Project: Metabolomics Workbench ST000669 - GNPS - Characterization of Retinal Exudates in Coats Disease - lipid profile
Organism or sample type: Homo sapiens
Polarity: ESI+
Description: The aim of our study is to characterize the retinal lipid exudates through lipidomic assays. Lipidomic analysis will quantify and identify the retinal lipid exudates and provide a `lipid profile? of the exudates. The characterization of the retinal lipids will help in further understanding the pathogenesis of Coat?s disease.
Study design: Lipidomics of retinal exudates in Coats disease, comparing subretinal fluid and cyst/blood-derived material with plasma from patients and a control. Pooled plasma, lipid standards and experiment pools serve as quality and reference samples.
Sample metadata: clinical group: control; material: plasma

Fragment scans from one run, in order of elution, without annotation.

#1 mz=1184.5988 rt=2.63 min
119.085=3; 397.201=5; 411.178=2; 531.274=100; 548.301=12; 637.307=7; 1184.594=42

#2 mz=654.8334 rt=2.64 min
337.025=8; 393.088=8; 469.119=5; 525.181=22; 526.184=2; 581.242=70; 582.248=11; 637.303=100; 638.311=33

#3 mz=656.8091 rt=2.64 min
337.025=3; 338.028=2; 525.180=4; 526.183=5; 527.187=9; 581.242=18; 582.246=11; 583.250=40; 637.305=49; 638.309=4; 639.311=100; 640.311=3; 654.329=6; 656.813=15

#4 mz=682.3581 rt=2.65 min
184.076=1; 393.083=1; 506.287=1; 525.178=2; 562.293=1; 581.242=10; 622.334=12; 637.305=17; 645.332=1; 651.814=1; 652.305=3; 659.282=1; 660.273=2; 661.295=1; 682.362=100

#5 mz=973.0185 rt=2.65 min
525.180=3; 581.243=17; 582.246=7; 637.304=100; 638.310=55; 639.310=3; 654.332=29; 655.336=15

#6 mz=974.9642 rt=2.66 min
581.244=14; 582.246=2; 637.305=100; 638.307=17; 639.310=11; 640.316=6; 654.332=17; 655.335=3; 656.333=3; 659.287=69; 966.454=4; 974.962=82

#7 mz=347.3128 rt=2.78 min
89.065=18; 139.001=46; 151.098=100; 161.058=12; 226.982=44; 269.304=80; 280.278=65

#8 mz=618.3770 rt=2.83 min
88.113=48; 119.086=2; 337.238=4; 338.238=5; 339.246=3; 340.258=1; 531.276=7; 559.165=1; 618.378=100

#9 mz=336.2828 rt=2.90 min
147.116=2; 151.102=2; 182.092=1; 216.944=1; 256.969=1; 313.120=1; 319.284=2; 319.295=2; 336.286=100

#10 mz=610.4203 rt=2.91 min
137.132=3; 151.074=40; 185.122=3; 268.298=10; 277.211=7; 281.248=4; 283.251=3; 291.082=3; 297.240=6; 385.999=4; 403.357=10; 417.373=100; 434.364=6; 441.390=3; 482.352=3; 482.380=13; 500.276=16; 529.437=6; 539.372=3; 539.454=3; 547.483=4; 557.393=29; 557.460=21; 575.441=9; 575.470=19; 593.370=6; 593.410=6; 593.474=36

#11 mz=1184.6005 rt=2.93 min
119.088=4; 307.117=4; 397.202=7; 411.182=4; 531.274=100; 548.280=3; 581.238=10; 637.268=6; 637.304=45; 654.320=13; 654.345=13; 1011.843=2; 1124.734=2; 1184.605=45

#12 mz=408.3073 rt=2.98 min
81.019=11; 94.026=6; 136.073=3; 149.022=23; 150.088=4; 164.105=7; 167.033=4; 178.120=8; 192.136=6; 195.123=3; 206.151=11; 220.165=7; 221.174=63; 222.182=6; 236.161=2; 248.162=5; 249.170=5; 249.207=3; 250.177=100; 266.172=34; 278.210=3; 279.156=2; 362.305=20; 391.286=9; 406.293=23; 408.309=81

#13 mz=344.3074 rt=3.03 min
58.067=4; 120.058=1; 152.059=1; 228.089=1; 251.045=2; 268.299=16; 274.272=1; 283.173=1; 295.274=1; 309.313=1; 327.008=1; 327.078=11; 327.285=1; 344.307=100

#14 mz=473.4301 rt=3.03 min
59.062=2; 88.073=2; 88.112=100; 473.431=64

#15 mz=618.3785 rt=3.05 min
88.074=2; 88.112=80; 119.086=3; 337.228=8; 338.239=3; 531.276=10; 559.174=4; 618.378=100

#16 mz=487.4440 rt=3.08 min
59.062=5; 100.115=2; 102.127=100; 175.044=3; 307.248=26; 309.208=5; 323.208=8; 323.229=6; 325.216=3; 325.254=12; 326.226=4; 329.239=14; 367.275=22; 385.279=9; 427.287=28; 427.311=8; 427.358=15; 445.312=3; 445.330=3; 445.348=3; 457.002=5; 487.441=38

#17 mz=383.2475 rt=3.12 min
323.226=100; 324.230=3; 341.237=27; 383.251=22

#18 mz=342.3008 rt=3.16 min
69.071=4; 81.076=3; 155.108=4; 163.150=5; 180.979=4; 207.212=5; 240.983=7; 296.292=100; 324.228=36; 325.309=65; 342.302=38

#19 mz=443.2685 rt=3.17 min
309.209=26; 323.225=100; 324.222=3; 327.223=6; 341.237=24; 383.248=23; 401.257=6; 443.266=23

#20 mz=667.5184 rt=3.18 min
309.212=18; 323.227=66; 324.228=2; 327.225=4; 341.237=20; 344.303=2; 345.309=3; 346.297=2; 347.305=4; 382.264=2; 383.243=13; 401.259=2; 443.295=1; 555.257=10; 557.244=2; 605.575=2; 607.498=68; 625.512=4; 667.516=100

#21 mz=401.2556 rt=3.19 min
59.063=3; 323.225=100; 341.242=10; 383.249=31; 401.256=4

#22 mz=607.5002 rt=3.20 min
219.174=7; 323.227=100; 341.233=23; 473.223=2; 547.250=2; 565.259=2; 590.432=2; 607.494=89

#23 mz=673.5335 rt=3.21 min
329.243=100; 367.283=18; 389.272=2; 560.064=4; 578.075=3; 590.113=4; 613.377=4; 613.419=4; 613.510=14; 631.511=8; 656.430=2; 673.535=65

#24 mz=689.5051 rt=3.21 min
345.203=2; 405.226=11; 607.529=2; 615.472=3; 629.479=100; 647.473=4; 647.494=15; 689.502=35

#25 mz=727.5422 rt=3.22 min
309.211=15; 323.225=31; 327.221=4; 341.236=10; 383.248=10; 401.263=2; 443.269=20; 607.498=43; 625.508=4; 667.519=100; 685.529=3; 727.538=8

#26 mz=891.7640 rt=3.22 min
323.225=69; 341.235=14; 359.237=4; 367.287=6; 546.329=3; 547.347=5; 547.437=12; 607.492=100; 607.534=4; 625.512=7; 667.538=8; 787.490=10; 891.767=65

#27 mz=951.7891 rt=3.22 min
309.209=3; 323.225=9; 341.236=3; 383.250=3; 607.495=24; 625.499=2; 667.515=100; 685.521=2; 891.761=17; 951.790=26

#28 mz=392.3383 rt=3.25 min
57.072=3; 59.062=3; 148.130=2; 149.023=100; 150.026=49; 162.145=2; 167.033=16; 168.036=6; 190.176=4; 204.195=16; 205.200=4; 206.211=4; 232.191=2; 233.204=3; 234.204=57; 250.199=16; 271.941=2; 279.157=4; 280.163=8; 331.952=2; 346.324=2; 351.307=70; 357.277=3

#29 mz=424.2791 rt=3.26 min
237.148=16; 239.144=4; 266.151=2; 323.225=100; 341.236=24; 364.262=2; 383.228=2; 383.250=13; 383.272=2; 389.340=3; 407.344=5; 424.279=24

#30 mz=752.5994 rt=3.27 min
149.023=3; 178.121=3; 206.153=4; 220.165=5; 221.175=36; 222.182=3; 249.169=3; 250.178=31; 266.170=13; 279.159=2; 294.169=5; 334.304=3; 362.303=14; 367.283=3; 391.282=15; 408.308=100; 690.494=4; 752.599=15

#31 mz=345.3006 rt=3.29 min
57.070=4; 58.067=5; 59.059=2; 71.087=8; 85.099=6; 109.101=3; 123.116=2; 138.968=3; 154.072=2; 165.001=3; 180.980=5; 199.027=6; 216.028=4; 253.252=27; 268.300=10; 269.302=14; 271.262=8; 327.213=5; 327.286=100; 328.079=57; 328.290=4

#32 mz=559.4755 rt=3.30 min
173.068=5; 541.467=8; 559.476=100

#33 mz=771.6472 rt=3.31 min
81.071=4; 97.065=3; 111.089=4; 121.098=6; 133.100=4; 163.146=17; 173.130=20; 175.148=10; 181.158=9; 191.146=5; 193.154=14; 198.188=4; 209.151=4; 209.159=3; 209.178=5; 211.171=7; 227.164=7; 228.195=29; 244.190=41; 245.166=5; 386.322=14; 413.275=9; 487.235=11; 607.492=10; 711.473=30; 711.501=6; 711.574=4; 771.651=100

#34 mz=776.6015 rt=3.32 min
113.132=6; 149.023=34; 167.031=12; 219.174=8; 244.191=5; 261.155=5; 279.158=19; 369.340=2; 386.338=7; 391.283=100; 492.346=3; 703.384=2; 716.393=3; 776.610=13

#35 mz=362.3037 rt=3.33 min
57.072=4; 71.086=4; 81.070=2; 85.101=2; 95.086=4; 109.101=2; 253.252=26; 271.262=4; 327.288=100; 345.301=52

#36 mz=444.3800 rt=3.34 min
59.062=80; 310.214=4; 323.222=6; 324.229=22; 342.241=6; 384.255=8; 409.371=2; 427.307=2; 444.379=100

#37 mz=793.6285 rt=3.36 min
149.023=16; 167.030=12; 173.135=8; 221.174=35; 227.179=10; 228.195=10; 244.188=16; 250.177=45; 266.173=15; 279.157=21; 294.172=8; 362.299=20; 386.333=15; 391.287=71; 403.340=14; 408.308=100; 449.344=9; 449.411=8; 629.488=9; 689.478=17; 689.501=13; 731.484=13; 733.503=8; 733.542=8; 733.589=20; 776.594=22; 776.624=11; 793.626=59

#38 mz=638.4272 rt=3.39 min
59.062=24; 165.028=3; 297.124=1; 338.024=1; 353.188=7; 354.190=4; 363.171=1; 393.087=1; 394.094=2; 450.158=1; 525.168=3; 526.188=3; 578.191=3; 581.259=4; 582.239=2; 582.280=13; 636.334=1; 638.426=100

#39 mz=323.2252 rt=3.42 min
98.975=3; 104.999=5; 159.035=5; 172.941=3; 219.025=5; 262.959=1; 262.983=13; 323.224=100

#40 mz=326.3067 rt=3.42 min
56.051=1; 58.068=1; 88.109=1; 102.090=2; 102.129=2; 116.074=1; 309.229=3; 326.304=100

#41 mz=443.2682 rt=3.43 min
98.976=4; 102.129=2; 149.019=2; 309.202=14; 309.216=8; 323.226=100; 327.210=5; 327.233=3; 338.995=3; 341.240=25; 357.009=4; 383.245=51; 383.295=4

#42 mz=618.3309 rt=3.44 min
88.112=10; 616.348=3; 618.328=100

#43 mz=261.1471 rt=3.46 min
98.976=100; 99.973=7; 99.981=20; 139.998=18; 142.035=16; 158.998=38; 159.031=38; 159.994=42; 160.035=4; 200.023=14; 200.970=5; 201.060=14; 201.068=5

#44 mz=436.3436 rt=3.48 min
71.088=5; 88.111=7; 97.104=4; 149.023=99; 167.025=5; 167.036=11; 256.967=15; 316.003=28; 391.263=6; 391.274=12; 391.281=20; 391.300=7; 401.356=19; 436.347=100

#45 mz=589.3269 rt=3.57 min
59.062=17; 125.093=1; 227.126=1; 327.289=1; 343.219=2; 383.324=1; 384.320=2; 450.846=1; 468.853=1; 484.375=1; 529.210=1; 529.264=1; 529.359=1; 554.416=2; 571.260=1; 572.340=2; 572.409=1; 572.440=2; 589.324=100

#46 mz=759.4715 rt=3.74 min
59.065=1; 88.113=1; 161.098=1; 163.114=2; 184.073=17; 185.080=2; 217.158=10; 219.173=46; 220.096=6; 260.162=2; 306.107=7; 346.176=2; 468.215=11; 508.297=2; 524.276=44; 564.346=3; 630.299=5; 630.326=5; 653.372=1; 686.376=7; 699.344=1; 715.410=1; 742.433=2; 742.460=4; 757.041=2; 759.467=100

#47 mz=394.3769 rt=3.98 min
58.079=3; 59.062=100; 71.088=3; 89.061=3; 121.030=4; 122.031=6; 149.024=36; 150.026=29; 151.029=34; 152.030=18; 167.038=3; 169.032=6; 170.040=2; 195.124=30; 282.170=11; 303.175=3; 335.125=4; 377.295=4; 377.325=14; 394.381=42

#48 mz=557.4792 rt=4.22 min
167.092=14; 167.149=50; 181.158=10; 195.174=5; 391.215=22; 413.268=92; 419.424=100; 427.274=15; 437.430=71; 465.415=48; 465.436=46; 469.310=32; 497.212=16; 521.452=44; 539.449=15; 540.407=9

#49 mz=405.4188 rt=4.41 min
57.072=1; 71.088=1; 85.101=1; 113.135=1; 149.023=18; 167.033=1; 237.232=4; 241.022=1; 293.175=2; 345.067=1; 345.357=4; 405.420=100

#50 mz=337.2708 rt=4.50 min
59.063=36; 59.071=12; 133.101=54; 216.950=69; 256.962=100

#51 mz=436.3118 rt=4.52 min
98.976=2; 149.023=2; 275.164=1; 374.278=6; 376.288=58; 377.291=2; 392.292=1; 394.300=13; 419.170=2; 419.311=3; 436.308=100
